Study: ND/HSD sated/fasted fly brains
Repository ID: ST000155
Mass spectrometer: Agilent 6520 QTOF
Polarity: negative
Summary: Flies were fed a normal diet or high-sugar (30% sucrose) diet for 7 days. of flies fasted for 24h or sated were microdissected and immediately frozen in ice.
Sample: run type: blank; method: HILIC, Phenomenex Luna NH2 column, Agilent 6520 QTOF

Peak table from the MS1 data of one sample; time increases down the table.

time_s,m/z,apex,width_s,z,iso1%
1309,143.108,6.0e2,33,-,-
1309,522.879,5.3e2,10,-,-
1309,177.038,5.3e2,13,-,-
1310,458.832,9.1e2,11,-,-
1310,1062.015,6.7e2,17,-,-
1310,285.051,6.3e2,11,-,-
1311,330.902,8.4e2,7,-,-
1311,272.881,6.6e2,12,-,-
1311,343.992,5.7e2,12,-,-
1311,516.798,5.2e2,20,-,-
1312,496.898,9.4e2,19,-,-
1312,431.836,5.9e2,21,-,-
1313,196.906,1.1e3,13,-,-
1315,621.824,5.7e2,43,-,-
1317,262.966,9.7e2,11,-,-
1318,199.172,5.7e2,11,-,-
1319,682.790,7.7e2,67,-,-
1321,441.873,1.0e3,43,-,-
1322,596.809,8.5e2,8,-,-
1322,275.018,6.6e2,43,-,-
1322,165.136,6.4e2,41,-,-
1322,502.842,5.5e2,7,-,-
1322,435.085,5.4e2,34,-,-
1322,432.834,5.1e2,24,-,-
1323,983.996,8.7e2,30,-,-
1323,630.793,7.3e2,43,-,-
1324,1030.014,1.2e3,36,-,-
1324,330.910,8.8e2,26,-,-
1324,253.017,8.1e2,7,-,-
1324,283.263,5.5e2,23,-,-
1325,490.800,1.1e3,24,-,-
1325,595.789,9.1e2,16,-,-
1325,371.870,7.7e2,17,-,-
1325,212.913,6.5e2,7,-,-
1325,233.043,6.0e2,10,-,-
1325,551.809,5.8e2,17,-,-
1326,272.885,8.6e2,9,-,-
1326,340.935,8.4e2,6,-,-
1326,196.903,8.2e2,12,-,-
1326,150.943,7.3e2,5,-,-
1327,291.088,6.8e2,6,-,-
1327,339.899,5.6e2,14,-,-
1327,735.772,5.6e2,15,-,-
1327,478.853,5.6e2,8,-,-
1328,114.925,6.5e2,15,-,-
1328,379.909,6.1e2,13,-,-
1329,554.815,7.7e2,32,-,-
1329,681.786,6.9e2,32,-,-
1329,390.867,5.9e2,23,-,-
1329,550.768,5.3e2,32,-,-
1330,254.907,1.0e3,40,-,-
1330,441.876,9.2e2,7,-,-
1330,198.955,8.2e2,20,-,-
1330,252.926,6.2e2,9,-,-
1330,494.936,5.9e2,45,-,-
1330,217.001,5.1e2,7,-,-
1331,432.826,6.9e2,10,-,-
1331,208.069,6.6e2,32,-,-
1331,276.929,6.0e2,20,-,-
1333,226.942,7.8e2,10,-,-
1333,176.936,6.4e2,8,-,-
1334,244.954,9.5e2,7,-,-
1334,682.785,9.1e2,9,-,-
1334,864.743,6.4e2,8,-,-
1334,418.918,6.1e2,8,-,-
1335,311.904,1.1e3,70,-,-
1335,499.847,7.3e2,9,-,-
1335,378.988,6.0e2,18,-,-
1336,330.906,8.3e2,10,-,-
1336,285.046,6.3e2,23,-,-
1337,78.960,5.9e2,12,-,-
1338,186.973,1.0e3,9,-,-
1338,270.930,8.5e2,33,-,-
1338,287.912,8.3e2,27,-,-
1339,138.937,1.0e3,64,-,-
1339,254.960,6.1e2,9,-,-
1340,134.971,8.7e2,33,-,-
1341,612.793,9.8e2,8,-,-
1341,291.087,8.0e2,9,-,-
1341,276.880,6.2e2,28,-,-
1342,684.789,6.6e2,41,-,-
1342,319.887,5.2e2,12,-,-
1343,353.855,8.8e2,16,-,-
1343,657.793,8.3e2,98,-,-
1343,379.905,7.5e2,13,-,-
1343,595.796,6.9e2,6,-,-
1343,155.061,6.8e2,95,-,-
1343,544.845,6.2e2,35,-,-
1344,285.101,6.0e2,12,-,-
1345,522.986,8.7e2,24,-,-
1345,432.829,7.1e2,14,-,-
1345,804.772,5.1e2,20,-,-
1346,443.012,5.2e2,12,-,-
1347,186.977,1.2e3,26,-,-
1347,255.233,1.1e3,41,-,-
1347,295.887,5.6e2,12,-,-
1347,330.845,5.6e2,9,-,-
1347,521.846,5.2e2,31,-,-
1348,208.068,7.5e2,9,-,-
1349,253.016,6.3e2,6,-,-
1349,329.031,5.4e2,27,-,-
1349,217.004,5.3e2,18,-,-
1350,291.086,1.2e3,7,-,-
1350,596.816,1.1e3,29,-,-
1350,700.795,9.2e2,42,-,-
1350,275.882,6.6e2,32,-,-
1350,681.794,6.3e2,30,-,-
1350,313.905,5.4e2,11,-,-
1350,356.849,5.3e2,32,-,-
1351,173.077,1.1e3,83,-,-
1352,478.835,6.2e2,8,-,-
1352,786.754,5.3e2,40,-,-
1353,372.970,6.7e2,20,-,-
1354,637.786,7.9e2,56,-,-
1354,554.822,7.7e2,12,-,-
1354,708.776,6.9e2,82,1,69
1354,701.799,6.1e2,10,-,-
1354,134.972,5.8e2,33,-,-
1355,432.833,8.0e2,33,-,-
1355,176.935,7.7e2,7,-,-
1356,254.909,1.0e3,21,-,-
1356,330.908,9.2e2,12,-,-
1356,138.940,8.8e2,7,-,-
1356,491.799,5.8e2,49,-,-
1356,364.976,5.1e2,9,-,-
1358,516.799,8.4e2,30,-,-
1358,285.049,8.0e2,30,-,-
1358,492.796,5.2e2,9,-,-
1359,176.931,8.6e2,19,-,-
1359,716.759,6.1e2,58,-,-
1360,176.046,1.1e3,79,-,-
1360,339.896,9.1e2,39,-,-
1360,314.893,7.5e2,14,-,-
1360,152.933,5.8e2,25,-,-
1360,778.777,5.7e2,11,-,-
1360,735.772,5.6e2,29,-,-
1360,176.979,5.4e2,7,-,-
1360,233.042,5.4e2,13,-,-
1360,621.822,5.4e2,18,-,-
1361,330.904,9.9e2,9,-,-
1361,623.822,5.7e2,29,-,-
1363,374.855,9.8e2,65,-,-
1363,658.796,7.5e2,10,-,-
1363,431.836,5.7e2,22,-,-
1363,168.965,5.6e2,31,-,-
1364,138.935,7.0e2,4,-,-
1364,348.856,6.3e2,36,-,-
1365,358.881,1.2e3,48,-,-
1365,463.991,1.2e3,23,-,-
1365,353.858,1.0e3,41,-,-
1365,613.785,7.0e2,102,-,-
1365,141.018,5.2e2,28,-,-
1366,630.786,6.8e2,11,-,-
1366,447.998,5.6e2,15,-,-
1366,786.762,5.2e2,13,-,-
1367,503.999,9.8e2,12,-,-
1367,655.792,8.9e2,35,-,-
1367,150.937,8.0e2,24,-,-
1367,762.765,5.7e2,50,-,-
1368,390.871,6.5e2,7,-,-
1369,312.985,6.6e2,15,-,-
1369,59.015,6.5e2,54,-,-
1370,581.958,9.1e2,8,-,-
1370,275.883,7.9e2,12,-,-
1371,501.840,1.2e3,83,-,-
1371,691.981,8.2e2,10,-,-
1371,330.846,5.6e2,21,-,-
1372,196.905,1.1e3,18,-,-
1372,658.788,9.3e2,36,-,-
1372,287.913,8.9e2,46,-,-
1372,212.913,8.7e2,58,-,-
1372,254.960,6.6e2,5,-,-
1372,459.831,6.2e2,22,-,-
1372,143.107,5.9e2,61,-,-
1373,371.868,1.1e3,99,-,-
1373,354.856,1.1e3,64,-,-
1373,537.806,8.4e2,62,-,-
1373,208.070,8.4e2,52,-,-
1373,621.823,7.3e2,21,-,-
1374,254.907,1.0e3,26,-,-
1374,614.785,5.5e2,13,-,-
1374,253.020,5.4e2,10,-,-
1375,354.853,9.8e2,10,-,-
1375,358.878,9.6e2,32,-,-
1375,313.900,6.2e2,12,-,-
1375,276.880,5.8e2,23,-,-
1375,177.041,5.3e2,18,-,-
1376,521.846,7.9e2,15,-,-
1376,155.058,7.2e2,15,-,-
1376,726.787,6.5e2,52,-,-
1376,217.004,5.8e2,10,-,-
1376,317.891,5.8e2,20,-,-
1376,235.921,5.5e2,15,-,-
1376,598.830,5.1e2,8,-,-
1377,260.919,1.2e3,80,-,-
1377,379.910,9.8e2,19,-,-
1377,390.864,7.4e2,11,-,-
1377,942.716,6.0e2,52,-,-
1378,698.760,6.4e2,38,-,-
1378,168.963,5.5e2,23,-,-
